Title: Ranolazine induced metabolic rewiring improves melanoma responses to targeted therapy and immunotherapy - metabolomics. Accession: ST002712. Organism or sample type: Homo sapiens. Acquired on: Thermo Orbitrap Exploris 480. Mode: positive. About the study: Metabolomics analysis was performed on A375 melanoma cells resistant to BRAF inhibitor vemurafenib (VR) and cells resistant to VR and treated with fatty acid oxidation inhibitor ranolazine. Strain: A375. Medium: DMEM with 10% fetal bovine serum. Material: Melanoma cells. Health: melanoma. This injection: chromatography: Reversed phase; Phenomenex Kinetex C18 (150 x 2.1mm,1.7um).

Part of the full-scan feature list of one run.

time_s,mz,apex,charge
94,99.513,8.1e5,-
94,606.920,1.7e5,-
94,185.117,4.9e4,-
94,90.507,3.8e5,-
94,148.019,9.3e4,-
94,227.201,7.3e4,-
94,98.514,6.4e4,-
94,287.889,5.6e4,-
95,200.000,6.4e4,-
95,171.102,6.4e4,-
95,111.522,5.2e4,-
96,403.219,5.3e4,-
96,142.962,6.7e4,-
96,99.512,7.9e5,-
96,142.960,4.9e4,-
96,113.060,1.2e5,-
97,148.977,6.6e4,-
97,180.990,1.2e5,-
97,99.512,8.0e5,-
97,139.963,1.2e5,-
97,129.102,7.7e4,-
97,88.023,6.2e4,-
98,83.086,6.6e4,-
98,171.102,6.7e4,-
98,170.985,6.8e4,-
98,156.966,6.6e4,-
99,145.050,3.4e5,-
99,185.117,5.5e4,-
99,115.039,9.5e4,-
100,113.029,5.3e4,-
100,171.993,1.4e5,-
101,172.097,6.4e4,-
101,224.128,5.1e4,-
101,158.961,1.0e6,-
101,143.034,8.5e4,-
101,143.070,6.9e4,-
101,171.102,6.3e4,-
101,255.232,2.6e5,-
101,299.258,1.0e5,-
101,227.408,9.8e4,-
102,186.956,4.3e5,-
102,308.091,1.1e5,-
102,217.191,5.5e4,-
102,168.102,5.0e4,-
102,99.512,7.7e5,-
102,194.118,2.4e5,-
102,107.020,7.1e4,-
103,171.101,7.0e4,-
103,95.086,1.3e5,-
103,176.972,1.2e5,-
103,271.227,1.6e5,-
103,210.113,8.0e4,-
103,99.512,6.9e5,-
103,242.100,4.0e5,-
103,200.972,1.3e5,-
103,118.050,6.2e4,-
104,158.036,1.6e5,-
104,247.167,1.6e5,-
104,202.107,5.8e4,-
104,185.117,5.0e4,-
104,173.078,2.1e5,-
104,122.097,1.1e5,-
104,178.123,8.7e4,-
104,151.096,8.2e4,-
104,114.967,5.3e4,-
104,315.064,5.2e4,-
104,162.076,5.5e4,-
104,184.058,1.2e5,-
105,166.086,3.4e5,-
105,240.181,5.6e4,-
105,232.154,1.2e6,1
105,217.105,7.2e5,1
105,195.123,5.0e5,1
105,417.549,8.1e4,-
105,91.006,5.5e4,-
106,298.097,8.6e5,-
106,229.155,2.6e5,-
106,231.084,1.1e5,-
106,171.102,8.1e4,-
106,432.026,7.5e4,-
106,155.992,5.8e4,-
106,256.175,4.0e5,-
106,146.118,3.5e5,-
106,90.507,2.9e5,-
106,284.207,1.7e5,-
106,200.996,6.1e4,-
106,112.519,5.4e4,-
106,261.131,8.6e5,-
106,176.074,7.6e5,-
106,330.163,1.9e5,-
106,227.079,1.2e5,-
106,439.101,1.0e5,-
106,192.115,7.5e4,-
106,786.165,6.9e4,-
106,403.250,6.3e4,-
106,159.092,4.1e5,1
106,261.144,3.9e5,-
106,146.060,2.2e5,-
106,206.094,2.2e5,-
106,275.110,2.0e5,-
